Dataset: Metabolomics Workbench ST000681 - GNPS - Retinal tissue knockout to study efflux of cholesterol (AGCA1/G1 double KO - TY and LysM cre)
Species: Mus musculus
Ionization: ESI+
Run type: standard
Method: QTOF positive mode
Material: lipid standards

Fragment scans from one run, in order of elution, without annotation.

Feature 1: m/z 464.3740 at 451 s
<peaks>
74.098;391
130.160;53
133.069;14
157.076;12
163.064;12
179.107;183
218.107;14
218.121;33
219.134;16
235.170;999
236.153;15
382.391;19
447.114;10
447.356;20
</peaks>

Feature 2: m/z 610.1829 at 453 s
<peaks>
221.081;19
239.097;39
285.008;42
299.067;27
301.141;584
355.070;210
373.079;19
413.270;46
415.030;21
429.236;27
429.258;35
495.260;32
495.279;18
550.411;17
550.568;21
550.630;999
577.147;41
610.181;499
</peaks>

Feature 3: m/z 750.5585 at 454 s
<peaks>
88.113;107
721.510;101
748.168;17
750.559;999
</peaks>

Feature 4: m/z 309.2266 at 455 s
<peaks>
57.039;17
59.052;223
149.024;999
158.960;42
175.136;15
177.005;44
178.043;22
181.990;60
196.058;23
205.008;79
261.111;206
261.130;90
261.146;36
309.228;234
</peaks>

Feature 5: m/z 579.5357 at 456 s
<peaks>
149.023;213
167.034;24
175.134;15
198.994;15
203.131;19
253.250;20
279.159;40
300.193;20
301.140;707
391.285;219
395.264;16
409.282;60
426.278;21
426.308;60
440.286;81
440.319;27
440.339;15
579.535;999
</peaks>

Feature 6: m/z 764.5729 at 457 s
<peaks>
101.107;8
102.128;127
184.075;6
301.140;55
413.267;77
495.268;6
579.538;352
607.397;9
663.455;41
691.418;16
736.545;238
764.576;999
</peaks>

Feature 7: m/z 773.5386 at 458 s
<peaks>
111.090;293
149.021;339
150.026;434
151.027;385
175.132;257
203.125;111
207.087;167
251.181;111
281.171;156
309.232;143
335.205;99
337.216;999
352.234;522
352.359;717
354.245;678
354.285;146
354.334;204
773.529;205
</peaks>

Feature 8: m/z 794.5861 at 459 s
<peaks>
132.114;17
132.138;885
184.072;324
207.998;45
337.222;78
352.255;29
352.367;24
354.248;48
580.516;18
602.532;16
773.427;23
773.528;37
773.567;52
773.621;25
787.534;324
787.592;58
787.667;999
794.585;680
</peaks>

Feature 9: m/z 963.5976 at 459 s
<peaks>
184.072;167
301.140;35
630.553;16
685.428;502
754.546;36
773.529;13
787.527;43
787.563;16
787.666;166
794.589;200
795.664;12
813.422;15
813.472;12
813.672;999
813.751;11
963.584;266
</peaks>

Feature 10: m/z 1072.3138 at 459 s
<peaks>
297.081;12
299.061;35
301.139;9
355.068;126
359.028;29
371.100;163
429.086;102
445.120;112
503.108;44
519.136;19
685.432;215
787.534;9
787.660;32
794.584;49
813.676;204
963.591;111
1037.271;87
1072.308;999
</peaks>

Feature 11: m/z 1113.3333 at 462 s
<peaks>
59.061;10
579.533;207
601.516;255
602.550;260
623.476;14
623.613;36
699.491;999
1113.344;164
</peaks>

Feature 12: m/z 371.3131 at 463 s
<peaks>
59.062;664
88.113;80
129.051;72
129.059;72
149.023;365
205.088;79
209.076;49
254.158;81
259.120;55
313.141;90
313.176;90
313.195;105
337.134;62
337.217;551
359.143;48
359.159;120
359.199;999
359.382;96
</peaks>

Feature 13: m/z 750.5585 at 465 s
<peaks>
88.112;94
495.266;10
551.331;10
605.635;6
607.391;17
607.568;587
608.572;11
609.571;97
663.457;58
748.588;330
750.563;999
</peaks>

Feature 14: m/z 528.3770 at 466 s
<peaks>
175.133;18
203.128;20
233.173;15
301.138;34
396.272;11
413.266;999
498.333;206
511.345;24
528.371;157
</peaks>

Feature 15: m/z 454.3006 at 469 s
<peaks>
101.060;129
159.064;42
203.128;41
301.138;61
317.113;43
317.130;40
317.184;35
321.190;46
335.202;58
338.180;40
338.217;176
338.345;225
352.197;70
352.236;496
352.278;47
352.356;796
413.266;999
454.301;759
</peaks>

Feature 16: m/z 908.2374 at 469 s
<peaks>
223.065;25
285.008;18
297.082;29
299.062;63
352.235;27
352.356;57
355.070;205
359.027;62
371.100;287
373.078;14
413.267;131
429.086;93
445.120;167
454.301;104
467.323;33
484.342;97
519.138;23
908.239;999
</peaks>

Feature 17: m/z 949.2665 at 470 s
<peaks>
59.063;43
223.064;14
285.007;17
299.060;62
352.356;13
355.070;160
359.029;56
371.103;230
373.083;14
413.268;47
429.088;85
445.121;136
454.304;22
484.344;29
503.111;16
519.143;18
908.239;999
949.256;556
</peaks>

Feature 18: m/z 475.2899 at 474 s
<peaks>
175.132;118
203.102;25
233.174;44
251.176;55
255.168;22
294.183;29
301.132;26
302.145;171
309.229;27
313.194;87
342.101;73
359.205;642
359.242;36
359.370;41
367.269;999
384.297;257
384.334;641
475.294;443
</peaks>

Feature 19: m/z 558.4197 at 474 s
<peaks>
59.052;35
147.115;44
161.129;59
175.134;46
233.174;55
301.148;36
302.146;72
359.205;245
367.269;374
369.352;999
384.295;89
384.334;258
429.286;31
475.219;34
475.290;312
475.339;47
541.387;124
558.422;322
</peaks>

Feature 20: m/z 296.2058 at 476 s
<peaks>
59.051;12
121.028;37
149.022;999
205.085;147
279.158;171
296.208;15
</peaks>

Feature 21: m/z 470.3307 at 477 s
<peaks>
59.051;85
87.044;65
88.113;27
117.089;26
149.021;63
175.131;129
203.127;85
205.089;58
233.172;120
247.133;31
261.166;44
279.162;160
315.178;955
315.236;46
315.283;36
425.306;51
453.307;454
470.330;999
</peaks>

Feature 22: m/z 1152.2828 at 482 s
<peaks>
299.061;17
355.070;68
359.029;21
371.100;83
373.088;14
429.089;70
445.121;64
503.107;28
519.142;11
685.202;32
1111.296;110
1117.312;12
1146.333;999
1147.339;28
1152.298;539
</peaks>

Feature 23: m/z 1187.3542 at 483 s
<peaks>
59.062;28
355.072;7
371.101;9
373.096;7
429.088;10
445.123;11
1111.279;31
1111.322;11
1117.287;16
1146.322;413
1147.345;11
1152.298;629
1153.291;43
1187.356;999
</peaks>

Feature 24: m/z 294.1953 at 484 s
<peaks>
57.072;77
59.052;138
87.044;158
115.075;118
137.061;68
157.047;83
161.095;973
165.054;84
175.113;101
175.136;65
179.104;85
203.106;466
221.116;571
238.138;67
276.152;83
277.173;593
277.238;127
294.193;999
</peaks>

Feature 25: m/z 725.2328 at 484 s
<peaks>
59.063;429
161.095;634
179.104;78
203.106;346
221.117;255
221.130;88
235.159;67
249.165;125
252.169;85
259.153;69
277.172;393
294.196;776
294.233;87
294.277;75
335.122;418
413.253;109
413.274;201
725.231;999
</peaks>

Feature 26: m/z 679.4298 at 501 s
<peaks>
313.274;72
327.289;223
341.305;91
399.115;24
455.182;83
511.244;590
567.306;240
579.530;999
581.541;81
597.546;24
614.419;70
614.572;187
623.369;246
662.459;15
679.436;715
</peaks>

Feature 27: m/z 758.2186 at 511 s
<peaks>
149.044;8
167.055;10
221.083;8
225.043;13
239.094;30
281.051;23
295.103;8
299.062;154
341.018;10
344.977;12
355.070;56
359.029;72
415.036;58
429.088;100
503.107;145
741.195;7
755.810;7
758.223;999
</peaks>

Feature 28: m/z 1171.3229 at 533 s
<peaks>
59.063;26
299.063;10
355.068;37
359.028;14
371.101;74
429.088;33
445.122;55
503.112;11
519.140;13
1130.294;909
1131.302;66
1171.323;999
</peaks>

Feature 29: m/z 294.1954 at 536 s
<peaks>
59.051;71
87.045;72
101.060;34
115.075;78
133.100;32
157.048;41
161.095;620
165.053;42
175.112;36
175.130;37
203.106;371
221.116;434
231.160;49
235.169;57
238.143;56
277.176;462
277.229;45
294.196;999
</peaks>

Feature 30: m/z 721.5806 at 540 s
<peaks>
59.062;36
397.274;115
451.222;85
580.537;51
647.452;655
647.573;11
649.350;12
649.461;741
649.561;21
649.636;12
721.574;999
</peaks>

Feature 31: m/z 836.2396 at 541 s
<peaks>
299.062;13
301.056;19
355.068;26
356.070;26
357.065;47
358.065;17
359.064;20
397.272;45
451.219;39
580.539;21
647.455;69
649.464;79
716.460;16
721.480;999
721.574;443
836.234;579
</peaks>

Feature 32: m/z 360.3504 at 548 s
<peaks>
57.071;22
71.087;16
85.101;7
105.035;7
123.116;5
145.048;7
163.074;187
281.287;6
299.296;8
301.139;72
314.200;12
343.105;5
343.154;24
343.268;9
360.353;999
</peaks>

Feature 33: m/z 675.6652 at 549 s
<peaks>
281.284;20
360.352;515
638.591;30
640.628;999
641.688;14
642.089;23
642.284;44
642.480;13
642.667;19
658.640;62
675.666;175
</peaks>

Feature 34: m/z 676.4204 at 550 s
<peaks>
281.284;26
282.287;21
360.351;515
361.354;464
639.591;63
640.628;276
641.630;999
642.690;111
642.922;23
643.092;177
643.303;235
643.479;243
643.672;336
643.886;82
659.641;98
</peaks>

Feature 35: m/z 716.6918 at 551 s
<peaks>
59.063;450
360.353;39
361.356;40
581.541;66
641.633;663
696.596;774
716.694;999
</peaks>

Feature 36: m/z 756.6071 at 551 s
<peaks>
337.241;36
355.251;159
360.350;10
373.263;35
397.294;13
415.300;13
416.307;11
581.541;11
635.532;8
641.627;115
696.588;444
716.456;6
716.542;7
716.693;495
754.201;8
756.609;999
</peaks>

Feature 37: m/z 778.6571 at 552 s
<peaks>
271.045;33
355.251;87
491.347;64
579.531;36
580.538;322
641.627;41
664.653;36
680.615;917
683.628;86
696.588;458
703.595;29
716.699;151
743.619;235
756.603;999
761.627;52
765.539;80
765.597;610
778.655;186
</peaks>

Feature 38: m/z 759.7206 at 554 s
<peaks>
102.091;25
102.128;10
355.254;14
640.630;65
642.636;15
643.641;12
644.644;133
679.616;999
745.592;14
745.637;13
745.738;193
759.731;90
</peaks>

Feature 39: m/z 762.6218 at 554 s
<peaks>
184.073;17
343.258;23
640.630;35
644.644;31
679.615;249
680.622;999
696.596;10
702.604;60
745.746;46
759.594;77
759.731;39
762.623;515
</peaks>

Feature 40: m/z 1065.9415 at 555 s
<peaks>
149.023;20
343.259;17
391.284;232
640.629;115
644.639;11
675.667;67
679.613;74
680.622;999
702.603;55
759.588;19
762.621;447
1065.939;57
</peaks>

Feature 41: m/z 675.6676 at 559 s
<peaks>
360.352;153
640.629;999
658.641;12
675.667;104
</peaks>

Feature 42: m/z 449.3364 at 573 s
<peaks>
59.062;999
379.231;25
396.262;231
449.340;779
</peaks>

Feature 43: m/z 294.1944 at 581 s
<peaks>
59.051;20
115.072;26
121.030;22
122.031;20
123.035;21
149.022;603
150.025;719
151.028;999
161.096;72
181.975;26
203.105;28
205.018;23
205.081;30
206.087;57
207.091;123
221.116;50
281.163;122
294.191;55
</peaks>

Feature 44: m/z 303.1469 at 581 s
<peaks>
149.023;566
150.027;843
151.028;999
161.092;188
193.072;41
203.109;78
205.018;78
205.084;63
206.086;59
207.095;206
209.072;59
221.119;139
277.177;194
281.172;150
294.154;80
294.181;95
294.208;45
294.228;120
</peaks>

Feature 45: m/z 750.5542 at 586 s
<peaks>
88.113;122
149.023;205
167.031;26
209.085;9
279.156;45
391.286;280
439.375;95
467.407;187
495.439;167
523.472;237
551.505;16
579.526;20
740.391;9
740.479;29
740.569;10
740.586;11
740.678;554
750.559;999
</peaks>

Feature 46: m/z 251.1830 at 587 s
<peaks>
59.052;358
65.038;25
117.090;25
121.027;124
125.087;25
149.022;999
149.059;117
150.067;32
168.113;47
175.128;35
175.141;23
177.053;160
205.123;77
209.136;34
233.119;117
234.117;24
241.988;24
251.184;823
</peaks>

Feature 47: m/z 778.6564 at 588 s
<peaks>
227.022;21
239.057;70
243.017;26
255.052;74
261.029;14
271.047;146
289.058;48
423.255;23
440.302;266
479.302;71
491.341;331
507.337;89
579.534;36
731.589;66
743.623;999
760.642;39
761.637;325
778.658;897
</peaks>

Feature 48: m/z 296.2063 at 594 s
<peaks>
121.029;27
149.023;999
205.086;130
279.160;120
</peaks>

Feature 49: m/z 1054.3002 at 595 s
<peaks>
225.041;7
239.096;26
295.104;14
299.062;53
301.142;643
355.071;118
359.031;17
369.124;7
373.085;7
415.039;14
429.090;64
429.237;14
503.111;51
577.131;15
579.291;89
579.534;185
1037.283;16
1054.301;999
</peaks>

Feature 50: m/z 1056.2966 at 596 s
<peaks>
239.096;37
295.105;16
299.062;63
301.141;85
355.069;142
356.072;22
357.067;23
359.032;24
429.090;78
431.087;19
503.111;68
505.110;17
577.121;16
579.295;18
579.534;53
1037.268;25
1054.304;999
1056.302;923
</peaks>

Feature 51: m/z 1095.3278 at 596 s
<peaks>
59.063;17
239.095;19
299.061;25
301.139;16
355.069;57
356.071;20
357.070;23
415.038;13
429.088;33
430.083;16
431.089;15
503.106;23
504.108;13
505.106;14
579.531;14
1054.298;488
1056.301;999
1095.328;285
</peaks>

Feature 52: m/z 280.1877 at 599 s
<peaks>
121.028;54
122.031;39
149.022;992
150.026;999
205.085;59
206.089;172
</peaks>

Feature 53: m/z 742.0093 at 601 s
<peaks>
301.141;264
413.267;999
577.851;94
659.929;39
691.419;279
742.012;401
</peaks>

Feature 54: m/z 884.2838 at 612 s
<peaks>
578.816;21
579.822;242
580.829;223
581.836;87
582.836;11
610.874;11
611.880;132
612.886;106
613.892;40
614.892;5
881.472;7
884.285;999
</peaks>

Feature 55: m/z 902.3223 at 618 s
<peaks>
596.856;38
597.863;467
598.864;42
612.885;17
613.892;249
614.896;18
899.447;6
902.324;999
</peaks>

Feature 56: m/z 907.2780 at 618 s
<peaks>
596.854;8
597.862;124
598.869;9
613.892;63
614.894;5
618.841;7
902.326;268
904.383;6
907.282;999
</peaks>

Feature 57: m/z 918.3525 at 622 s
<peaks>
611.934;42
612.885;292
613.891;999
614.899;301
615.329;14
615.522;47
615.703;13
615.895;61
915.426;47
918.353;991
</peaks>

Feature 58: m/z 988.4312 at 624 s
<peaks>
88.113;108
89.115;5
612.886;7
922.308;9
959.382;343
985.279;5
988.429;999
</peaks>

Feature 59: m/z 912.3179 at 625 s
<peaks>
606.847;15
607.852;173
608.860;204
609.866;184
610.871;133
611.877;93
612.883;58
613.889;27
909.402;6
912.312;999
</peaks>

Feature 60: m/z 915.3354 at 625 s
<peaks>
607.857;40
608.862;53
609.868;115
610.873;587
611.879;621
612.885;414
613.892;175
614.895;27
912.318;132
912.422;12
915.334;999
</peaks>

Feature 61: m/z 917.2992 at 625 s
<peaks>
609.865;13
610.874;67
610.937;16
611.880;310
612.884;999
613.890;740
614.896;153
615.896;15
914.421;37
915.338;60
</peaks>

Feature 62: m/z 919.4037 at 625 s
<peaks>
611.880;41
612.885;215
613.891;999
614.894;911
615.902;144
916.424;34
917.343;38
</peaks>

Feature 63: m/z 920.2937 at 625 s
<peaks>
612.885;39
613.891;443
614.895;999
615.897;630
616.899;36
917.411;16
</peaks>

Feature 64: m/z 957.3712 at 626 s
<peaks>
59.062;65
613.895;10
634.862;14
923.309;882
937.267;242
957.369;999
</peaks>

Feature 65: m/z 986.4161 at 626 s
<peaks>
88.112;31
923.308;366
937.271;92
957.369;999
957.674;10
986.416;323
</peaks>

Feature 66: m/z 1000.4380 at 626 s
<peaks>
918.271;20
918.325;10
923.310;309
937.270;93
957.363;999
958.364;14
986.314;10
986.411;663
986.681;13
1000.429;116
</peaks>

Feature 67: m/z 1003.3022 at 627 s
<peaks>
102.129;20
614.909;15
918.283;167
919.302;14
921.299;251
923.309;347
937.253;20
937.289;52
957.371;999
958.347;19
986.274;32
986.417;650
1000.289;312
1000.425;256
1000.589;18
1000.727;33
1001.278;37
1003.289;311
</peaks>

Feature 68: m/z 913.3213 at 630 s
<peaks>
409.277;47
426.303;81
607.856;12
608.860;157
609.866;180
610.873;159
611.880;113
612.886;67
613.890;27
614.891;5
743.459;5
910.400;6
913.322;999
</peaks>

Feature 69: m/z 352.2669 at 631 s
<peaks>
59.051;39
74.097;706
87.044;41
88.114;20
101.060;19
115.075;38
117.090;14
149.021;17
173.118;22
175.131;24
203.125;23
233.181;21
256.262;26
273.097;14
273.129;17
273.167;999
335.206;37
335.252;12
</peaks>

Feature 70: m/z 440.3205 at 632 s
<peaks>
87.044;93
115.075;46
173.116;45
175.131;55
198.992;93
203.128;64
231.156;54
233.171;43
273.119;34
273.165;442
311.119;36
352.238;476
352.264;115
352.357;999
405.285;45
423.245;89
423.310;32
440.323;353
</peaks>

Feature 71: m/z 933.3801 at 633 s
<peaks>
352.361;17
440.283;33
440.324;19
523.476;57
537.487;16
551.503;999
579.535;51
612.887;64
613.889;32
628.917;131
629.915;56
824.769;957
933.376;483
</peaks>

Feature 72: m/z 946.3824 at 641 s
<peaks>
537.490;28
551.503;529
565.517;103
579.534;321
609.872;43
610.872;59
611.888;37
641.923;99
642.929;112
643.936;78
644.938;52
645.948;22
773.543;47
779.519;38
791.559;24
838.624;168
838.784;999
946.383;717
</peaks>

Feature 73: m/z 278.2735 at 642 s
<peaks>
98.975;115
116.986;60
134.994;38
149.022;483
158.013;378
176.022;999
177.030;51
192.951;28
194.033;272
200.966;33
205.083;45
218.034;40
218.068;144
218.990;32
236.079;54
243.119;38
261.132;37
261.241;40
</peaks>

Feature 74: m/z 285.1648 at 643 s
<peaks>
149.023;243
158.011;107
173.041;256
176.022;999
183.013;70
194.031;330
199.027;259
200.972;59
201.034;59
218.071;168
226.999;268
229.104;106
243.132;66
247.118;78
261.237;59
278.182;254
278.219;92
285.168;970
</peaks>
